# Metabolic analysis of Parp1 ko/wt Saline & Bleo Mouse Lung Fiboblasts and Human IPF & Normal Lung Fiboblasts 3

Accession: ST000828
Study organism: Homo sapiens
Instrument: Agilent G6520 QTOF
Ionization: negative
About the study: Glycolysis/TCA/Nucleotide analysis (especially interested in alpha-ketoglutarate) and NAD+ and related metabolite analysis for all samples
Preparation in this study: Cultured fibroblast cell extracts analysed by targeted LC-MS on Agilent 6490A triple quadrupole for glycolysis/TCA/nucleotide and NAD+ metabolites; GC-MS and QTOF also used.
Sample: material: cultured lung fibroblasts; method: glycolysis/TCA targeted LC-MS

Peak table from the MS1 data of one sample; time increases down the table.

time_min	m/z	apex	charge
3.55	755.552	1.4e3	-
3.57	294.181	1.2e3	-
3.57	450.263	1.2e3	-
3.58	818.580	2.2e3	-
3.58	741.494	1.6e3	-
3.58	783.521	1.6e3	-
3.58	807.541	9.9e2	-
3.60	715.506	2.0e3	-
3.60	279.226	1.4e3	-
3.60	804.577	1.2e3	-
3.60	692.464	8.7e2	-
3.60	176.044	8.4e2	-
3.60	472.342	7.1e2	-
3.62	353.205	1.6e3	-
3.62	731.499	1.6e3	-
3.62	446.329	7.5e2	-
3.63	261.060	2.5e3	-
3.63	151.058	2.1e3	-
3.63	715.972	1.6e3	-
3.63	279.230	1.4e3	-
3.63	479.298	1.2e3	-
3.63	732.492	1.0e3	-
3.65	417.209	1.6e3	1
3.65	244.066	1.1e3	-
3.65	785.975	9.1e2	-
3.65	85.029	9.0e2	-
3.65	1031.014	8.9e2	-
3.65	347.007	8.8e2	-
3.65	828.987	8.7e2	-
3.65	1034.987	8.2e2	-
3.65	757.976	8.2e2	-
3.65	481.964	7.5e2	-
3.65	323.191	7.3e2	-
3.65	968.999	7.2e2	-
3.65	706.479	7.1e2	-
3.67	841.518	9.0e2	-
3.67	397.225	7.9e2	-
3.68	691.456	2.6e3	1
3.70	309.174	1.8e3	-
3.70	705.474	1.3e3	-
3.70	780.035	9.1e2	-
3.70	755.569	9.1e2	-
3.70	872.692	7.1e2	-
3.72	395.388	1.3e3	-
3.73	381.372	2.2e3	1
3.75	709.942	7.4e2	-
3.77	183.009	1.7e3	-
3.77	393.372	1.3e3	-
3.77	796.020	1.0e3	-
3.78	303.213	1.1e3	-
3.78	171.055	8.7e2	-
3.78	299.000	7.6e2	-
3.80	391.355	7.7e2	-
3.82	171.100	1.0e3	-
3.82	251.134	7.5e2	-
3.83	390.266	3.0e3	1
3.83	176.988	9.6e2	-
3.83	683.591	9.2e2	-
3.83	269.248	7.9e2	-
3.85	572.477	8.5e2	-
3.85	278.054	8.3e2	-
3.87	353.341	2.2e3	1
3.87	434.235	1.7e3	-
3.87	709.653	1.2e3	-
3.87	999.025	8.6e2	-
3.87	242.171	8.1e2	-
3.87	582.371	7.4e2	-
3.88	703.538	1.3e3	1
3.88	389.255	1.2e3	-
3.88	364.327	1.1e3	-
3.88	293.177	1.0e3	-
3.88	223.022	8.2e2	-
3.88	314.166	7.3e2	-
3.90	685.603	1.0e3	-
3.90	479.221	9.8e2	-
3.90	596.525	9.6e2	-
3.90	351.324	9.2e2	-
3.90	153.053	9.0e2	-
3.92	171.137	1.8e3	-
3.92	85.029	1.3e3	-
3.92	707.634	1.2e3	-
3.92	432.221	1.0e3	-
3.92	686.606	1.0e3	-
3.92	298.995	7.8e2	-
3.92	135.047	7.3e2	-
3.93	71.014	1.2e3	-
3.93	364.333	9.5e2	-
3.93	150.933	9.3e2	-
3.93	1062.010	7.9e2	-
3.97	275.168	2.2e3	1
3.97	193.059	1.4e3	-
3.97	392.231	1.2e3	-
3.97	171.057	8.5e2	-
3.98	463.286	1.8e3	-
3.98	389.257	1.3e3	-
4.00	193.056	1.8e3	-
4.00	410.234	8.1e2	-
4.00	347.011	8.0e2	-
4.00	698.509	7.9e2	-
4.02	796.025	8.9e2	-
4.02	659.468	8.6e2	-
4.02	237.116	8.3e2	-
4.03	285.100	2.7e3	-
4.03	143.034	1.1e3	-
4.03	357.930	9.4e2	-
4.03	129.090	8.8e2	-
4.03	131.033	7.6e2	-
4.03	368.247	7.1e2	-
4.05	216.037	1.9e3	-
4.05	485.268	1.5e3	-
4.05	386.239	1.4e3	-
4.05	253.089	1.1e3	-
4.05	343.254	1.1e3	-
4.05	171.102	1.1e3	-
4.05	323.294	7.9e2	-
4.07	208.071	1.0e3	-
4.08	305.020	1.1e3	-
4.10	367.235	3.2e3	-
4.10	113.023	3.1e3	-
4.10	369.240	1.2e3	-
4.10	368.251	9.9e2	-
4.10	235.179	9.0e2	-
4.12	181.070	1.6e3	-
4.12	369.246	1.1e3	-
4.12	342.239	1.0e3	-
4.12	821.529	9.4e2	-
4.12	435.250	8.9e2	-
4.12	199.168	7.1e2	-
4.13	437.271	1.9e3	-
4.15	511.322	1.5e3	-
4.15	176.045	1.3e3	-
4.15	720.329	9.5e2	-
4.17	509.312	2.5e3	1
4.17	265.149	1.3e3	-
4.17	368.244	9.9e2	-
4.18	216.035	2.2e3	-
4.18	378.085	7.3e2	-
4.20	286.272	2.3e3	-
4.20	296.266	1.3e3	-
4.20	717.519	1.3e3	-
4.20	381.246	1.2e3	-
4.20	275.053	1.1e3	-
4.20	151.052	8.0e2	-
4.20	999.013	7.6e2	-
4.22	380.254	1.5e3	-
4.22	407.257	1.1e3	-
4.22	305.014	8.3e2	-
4.22	249.032	7.8e2	-
4.23	320.244	8.4e2	-
4.25	485.300	1.6e3	-
4.25	343.240	1.5e3	-
4.25	761.565	8.8e2	-
4.27	508.299	1.7e3	-
4.27	321.235	1.3e3	-
4.27	218.034	9.8e2	-
4.27	150.932	8.8e2	-
4.28	349.271	9.3e2	-
4.30	299.260	1.1e3	-
4.32	423.250	9.3e2	-
4.32	798.541	8.7e2	-
4.33	325.192	2.6e3	-
4.33	342.223	1.5e3	-
4.35	484.298	2.5e3	-
4.35	101.024	1.3e3	-
4.35	347.010	8.9e2	-
4.35	437.278	8.5e2	-
4.37	343.229	1.3e3	-
4.38	907.533	2.2e3	-
4.38	271.238	1.3e3	-
4.40	914.583	2.4e3	1
4.40	321.231	1.4e3	-
4.40	895.565	9.6e2	-
4.40	358.240	9.5e2	-
4.42	202.025	1.7e3	-
4.42	171.101	1.2e3	-
4.42	203.018	1.1e3	-
4.42	780.581	8.1e2	-
4.43	867.537	2.9e3	-
4.43	908.538	1.4e3	-
4.43	900.576	9.6e2	-
4.45	315.224	2.7e3	1
4.47	897.568	1.4e3	1
4.47	895.554	1.2e3	1
4.47	203.021	9.7e2	-
4.47	218.030	7.6e2	-
4.48	844.543	1.3e3	-
4.48	378.235	9.0e2	-
4.50	868.542	1.8e3	-
4.50	899.568	1.5e3	1
4.50	460.298	1.2e3	-
4.52	121.032	2.0e3	-
4.52	121.062	1.7e3	-
4.52	181.066	9.8e2	-
4.52	301.375	8.5e2	-
4.52	235.180	7.9e2	-
4.53	843.535	2.3e3	-
4.53	778.574	1.8e3	-
4.53	193.054	1.3e3	-
4.53	481.962	8.2e2	-
4.53	764.528	7.7e2	-
